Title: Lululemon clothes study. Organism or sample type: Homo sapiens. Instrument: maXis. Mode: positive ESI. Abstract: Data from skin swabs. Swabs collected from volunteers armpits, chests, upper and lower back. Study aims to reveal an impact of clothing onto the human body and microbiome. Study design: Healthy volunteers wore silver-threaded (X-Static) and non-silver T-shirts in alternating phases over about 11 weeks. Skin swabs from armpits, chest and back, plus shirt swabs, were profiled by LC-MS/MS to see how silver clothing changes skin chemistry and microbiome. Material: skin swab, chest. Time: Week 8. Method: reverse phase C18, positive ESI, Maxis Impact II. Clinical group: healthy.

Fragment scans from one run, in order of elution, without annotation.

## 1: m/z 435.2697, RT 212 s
89.060=0.45
103.076=0.80
121.040=0.10
133.086=1.00
147.101=0.30
155.099=0.16
177.112=0.60
199.123=0.14
221.140=0.12
283.174=0.11

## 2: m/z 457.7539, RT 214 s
89.060=0.65
103.076=0.90
133.087=1.00
147.101=0.59
155.100=0.12
175.098=0.12
177.113=0.65
199.126=0.14
221.138=0.24
457.751=0.17

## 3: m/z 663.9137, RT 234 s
89.063=0.32
103.074=0.23
133.085=1.00
175.094=0.25
177.111=0.64
223.161=0.27
261.134=0.23
351.208=0.27
382.184=0.25
433.223=0.24

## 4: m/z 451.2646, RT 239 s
125.097=0.17
177.134=0.13
191.108=0.15
217.144=0.21
271.160=0.15
336.181=0.13
393.222=0.13
431.253=0.14
449.254=0.84
451.267=1.00

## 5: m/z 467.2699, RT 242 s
121.040=0.19
139.049=0.16
183.102=0.10
251.127=0.13
261.189=0.10
431.236=0.11
449.267=0.35
450.270=0.12
465.253=0.13
467.273=1.00

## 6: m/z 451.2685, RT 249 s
239.124=0.08
251.128=0.12
277.141=0.07
307.115=0.12
431.228=0.07
433.206=0.08
433.262=0.07
435.267=0.10
449.250=0.47
451.267=1.00

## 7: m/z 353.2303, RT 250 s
81.035=0.11
109.099=0.09
121.098=0.09
167.059=0.08
306.240=0.09
317.219=0.10
333.205=0.13
351.083=0.09
351.212=0.16
353.230=1.00

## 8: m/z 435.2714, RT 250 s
123.081=0.09
139.048=0.09
155.071=0.10
231.142=0.09
301.163=0.09
313.179=0.09
379.266=0.09
433.230=0.18
433.243=0.27
435.272=1.00

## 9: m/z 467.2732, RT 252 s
139.053=0.93
225.111=0.75
227.128=0.82
251.126=0.75
301.156=0.70
424.231=0.70
448.249=0.70
449.264=1.00
450.269=0.75
465.254=0.92

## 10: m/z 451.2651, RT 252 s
175.073=0.18
242.118=0.11
262.114=0.11
290.243=0.11
342.163=0.11
432.209=0.11
434.247=0.11
435.248=0.13
449.250=0.49
451.270=1.00

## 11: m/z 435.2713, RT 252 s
199.085=0.10
220.146=0.11
271.160=0.12
295.252=0.16
305.185=0.10
327.706=0.11
417.267=0.21
418.273=0.13
433.254=0.21
435.272=1.00

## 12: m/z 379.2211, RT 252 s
121.037=0.32
167.113=0.25
177.160=0.28
194.120=0.21
221.110=0.22
361.179=0.27
361.208=0.41
373.263=0.22
377.229=0.39
379.220=1.00

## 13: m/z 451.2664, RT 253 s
227.133=0.23
245.111=0.26
282.190=0.21
351.218=0.24
414.218=0.25
433.263=0.34
435.247=0.27
449.252=0.76
449.294=0.22
451.270=1.00

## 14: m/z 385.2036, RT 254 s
135.057=0.28
196.137=0.24
242.216=0.21
267.102=0.28
285.226=0.31
295.189=0.22
321.211=0.24
324.092=0.23
325.111=0.22
385.204=1.00

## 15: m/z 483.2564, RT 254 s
125.083=0.23
239.122=0.22
267.121=0.31
267.155=0.41
288.058=0.22
374.217=0.23
400.203=0.23
469.235=0.25
481.286=0.57
483.256=1.00

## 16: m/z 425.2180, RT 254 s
155.073=0.29
157.128=0.29
183.139=0.27
209.110=0.35
211.125=0.28
257.117=0.29
263.166=0.27
369.069=0.28
423.233=0.42
425.220=1.00

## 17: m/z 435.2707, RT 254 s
141.090=0.17
181.050=0.13
200.171=0.13
277.214=0.15
293.138=0.20
416.273=0.14
433.188=0.19
433.215=0.20
433.264=0.25
435.273=1.00

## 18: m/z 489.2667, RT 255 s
143.090=0.78
227.125=0.96
265.151=0.71
329.138=0.76
333.165=1.00
335.182=1.00
350.235=0.76
393.206=0.73
452.243=0.93
467.044=0.69

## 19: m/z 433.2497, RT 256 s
189.112=0.16
227.127=0.76
228.135=0.12
245.139=1.00
246.143=0.18
397.218=0.25
398.225=0.10
415.235=0.44
431.244=0.13
433.253=0.29

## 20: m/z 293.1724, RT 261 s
109.065=0.31
123.040=0.30
163.080=0.31
183.102=0.32
233.129=0.31
235.080=0.28
235.129=0.49
259.167=0.29
275.196=0.30
293.172=1.00

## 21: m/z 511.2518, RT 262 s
127.074=0.09
127.109=0.09
221.110=0.12
245.137=0.10
267.118=0.19
267.165=0.11
268.121=0.10
323.142=0.24
493.237=0.09
511.253=1.00

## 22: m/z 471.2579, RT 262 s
83.050=0.22
99.043=0.42
125.095=0.41
147.118=0.23
175.096=0.23
189.115=0.23
207.013=0.23
260.131=0.25
438.220=0.23
471.256=1.00

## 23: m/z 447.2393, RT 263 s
109.061=0.51
133.062=0.78
155.108=0.66
188.121=0.57
189.113=0.63
191.077=0.48
297.130=1.00
346.256=0.43
415.228=0.51
447.235=0.76

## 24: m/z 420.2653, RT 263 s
133.085=0.38
193.088=0.43
215.125=0.36
217.141=0.41
245.145=0.37
259.153=0.62
383.197=0.36
383.252=0.68
401.260=1.00
418.220=0.49

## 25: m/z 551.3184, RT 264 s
247.125=0.28
357.146=0.32
359.152=0.29
368.207=0.25
437.248=0.26
454.285=0.27
533.298=0.31
549.214=0.33
549.296=0.51
551.319=1.00

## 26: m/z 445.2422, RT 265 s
119.085=0.59
137.095=0.61
189.089=0.35
229.084=0.43
229.136=0.38
239.128=0.71
245.133=0.81
257.141=0.68
427.233=1.00
428.237=0.49

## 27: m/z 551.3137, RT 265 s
184.072=0.38
208.112=0.31
251.123=0.30
267.158=0.39
359.150=0.30
491.306=0.36
548.298=0.37
549.302=0.52
549.341=0.53
551.317=1.00

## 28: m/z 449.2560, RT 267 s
121.041=0.28
156.079=0.20
176.109=0.16
193.120=0.29
258.140=0.18
431.253=0.16
433.265=0.22
447.194=0.18
447.266=0.30
449.258=1.00

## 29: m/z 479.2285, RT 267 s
176.064=0.17
235.094=0.30
247.139=0.19
249.114=0.18
252.166=0.16
305.142=0.17
320.656=0.20
355.196=0.17
477.281=0.31
479.224=1.00

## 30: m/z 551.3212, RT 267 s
153.093=0.19
289.173=0.27
291.226=0.20
305.174=0.19
351.213=0.28
365.105=0.20
437.386=0.20
549.304=0.42
549.373=0.19
551.320=1.00

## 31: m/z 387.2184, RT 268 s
141.089=0.17
197.041=0.15
211.113=0.13
245.192=0.14
249.083=0.13
290.201=0.13
307.164=0.14
313.108=0.14
317.195=0.14
387.219=1.00

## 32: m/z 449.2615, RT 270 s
99.043=0.33
241.146=0.35
245.138=0.49
246.138=0.39
259.152=0.55
289.135=0.37
411.234=0.73
429.248=0.77
433.273=0.36
449.259=1.00

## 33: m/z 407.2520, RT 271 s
121.042=0.14
139.054=0.16
178.973=0.18
182.084=0.17
191.060=0.14
269.261=0.16
315.163=0.21
373.268=0.14
405.226=0.38
407.252=1.00

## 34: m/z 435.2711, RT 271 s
97.067=0.07
123.116=0.05
125.095=0.05
227.123=0.13
249.144=0.06
377.132=0.07
399.219=0.05
415.243=0.09
433.259=0.14
435.271=1.00

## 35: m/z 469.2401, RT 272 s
109.101=0.17
135.117=0.18
216.099=0.22
331.200=0.18
397.286=0.18
449.263=0.21
466.255=0.24
467.224=0.28
467.269=0.23
469.241=1.00

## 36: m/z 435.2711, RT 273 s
139.050=0.09
237.111=0.09
249.155=0.18
287.143=0.09
301.100=0.08
360.031=0.10
420.210=0.09
433.221=0.14
433.254=0.24
435.271=1.00

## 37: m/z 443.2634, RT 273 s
109.066=0.46
163.111=0.31
167.112=0.29
217.142=1.00
233.077=0.40
245.144=0.48
283.155=0.37
425.256=0.51
429.184=0.31
441.266=0.37

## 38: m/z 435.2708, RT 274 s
125.061=0.10
163.120=0.10
183.104=0.10
211.107=0.10
237.154=0.11
246.140=0.10
377.213=0.10
415.221=0.10
433.259=0.19
435.272=1.00

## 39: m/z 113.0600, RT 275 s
112.062=0.17
112.094=0.09
113.019=0.11
113.060=1.00

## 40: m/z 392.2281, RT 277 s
91.054=0.04
113.060=1.00
114.062=0.13
115.068=0.07
149.025=0.04
180.136=0.04
207.141=0.04
209.148=0.04
245.135=0.09
392.229=0.21

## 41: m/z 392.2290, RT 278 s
93.074=0.17
109.099=0.17
113.060=1.00
114.061=0.17
137.096=0.18
147.079=0.18
201.147=0.17
263.133=0.17
321.251=0.17
372.250=0.18

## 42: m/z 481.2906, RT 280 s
121.040=0.18
139.060=0.15
253.143=0.32
277.188=0.20
293.138=0.16
463.284=0.39
464.289=0.15
465.306=0.18
479.317=0.30
481.289=1.00

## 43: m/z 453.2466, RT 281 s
125.083=0.10
182.152=0.12
183.140=0.10
225.189=0.10
227.134=0.10
265.141=0.19
320.160=0.11
451.230=0.19
451.272=0.40
453.245=1.00

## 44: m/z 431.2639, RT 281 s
187.131=0.50
201.155=0.40
203.101=0.59
227.129=0.71
235.174=0.57
243.162=1.00
245.137=0.42
395.278=0.57
415.232=0.41
431.270=0.43

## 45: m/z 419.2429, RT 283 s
125.102=0.31
159.077=0.29
180.080=0.36
216.120=0.30
217.139=0.29
288.211=0.28
341.107=0.27
403.235=0.31
417.253=0.41
419.241=1.00

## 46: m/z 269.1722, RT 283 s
135.117=0.15
158.086=0.15
205.186=0.17
215.105=0.13
223.130=0.78
224.127=0.12
240.237=0.12
249.106=0.12
251.209=0.16
269.172=1.00

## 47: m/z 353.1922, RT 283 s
101.062=0.40
107.080=0.26
125.097=0.48
167.103=0.44
227.115=0.26
319.232=0.37
334.238=0.43
337.673=0.26
351.217=0.37
353.195=1.00

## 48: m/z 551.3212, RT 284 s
245.102=0.20
251.123=0.23
283.175=0.23
335.187=0.26
433.220=0.30
548.356=0.34
549.257=0.35
549.295=0.41
549.361=0.45
551.315=1.00

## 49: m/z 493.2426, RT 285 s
99.045=0.15
149.135=0.16
166.059=0.11
193.086=0.12
223.141=0.14
305.140=0.11
473.273=0.11
491.265=0.11
491.296=0.13
493.240=1.00

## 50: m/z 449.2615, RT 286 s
117.073=0.09
121.039=0.13
194.126=0.09
333.175=0.09
413.271=0.09
431.255=0.28
432.252=0.10
447.245=0.16
447.263=0.15
449.262=1.00

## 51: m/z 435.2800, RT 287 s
119.083=0.27
121.036=0.39
125.061=0.28
332.244=0.31
379.199=0.28
389.237=0.30
415.254=0.87
419.258=0.36
433.218=0.40
433.259=1.00

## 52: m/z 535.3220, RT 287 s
184.073=0.65
209.118=0.41
223.131=0.39
291.182=0.34
344.120=0.37
419.238=0.35
478.291=0.42
519.320=0.59
533.301=0.86
535.319=1.00

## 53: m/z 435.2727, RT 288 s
126.098=0.20
143.104=0.15
209.120=0.14
217.082=0.15
224.150=0.14
321.223=0.14
324.662=0.16
433.257=0.91
433.741=0.16
435.272=1.00

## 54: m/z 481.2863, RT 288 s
193.036=0.16
206.085=0.19
227.127=0.18
307.146=0.15
332.150=0.15
463.277=0.42
478.286=0.18
479.254=0.31
479.300=0.28
481.287=1.00

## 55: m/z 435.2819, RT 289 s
95.047=0.09
95.063=0.10
121.041=0.17
139.050=0.28
151.055=0.09
267.158=0.11
292.189=0.09
417.279=0.12
433.256=0.44
435.284=1.00

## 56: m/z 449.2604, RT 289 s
105.072=0.49
133.101=1.00
169.098=0.49
189.089=0.49
199.160=0.54
228.121=0.50
262.142=0.58
431.261=0.93
447.235=0.85
447.281=0.62

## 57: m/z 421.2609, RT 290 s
107.084=0.16
111.080=0.16
125.092=0.18
177.134=0.21
222.100=0.16
333.201=0.29
403.240=0.21
419.192=0.18
419.242=0.56
421.257=1.00

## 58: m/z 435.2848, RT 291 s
97.103=0.16
105.070=0.15
116.073=0.17
139.049=0.18
184.108=0.15
375.216=0.16
415.247=0.23
419.240=0.17
433.264=0.33
435.283=1.00

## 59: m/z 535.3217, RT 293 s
149.105=0.25
184.074=0.39
203.101=0.26
219.045=0.22
239.151=0.22
334.157=0.26
418.290=0.22
533.314=1.00
533.364=0.23
535.318=0.89

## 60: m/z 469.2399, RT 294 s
123.122=0.08
125.059=0.07
225.110=0.10
233.153=0.06
235.109=0.06
242.107=0.06
281.138=0.06
291.155=0.08
467.299=0.11
469.240=1.00
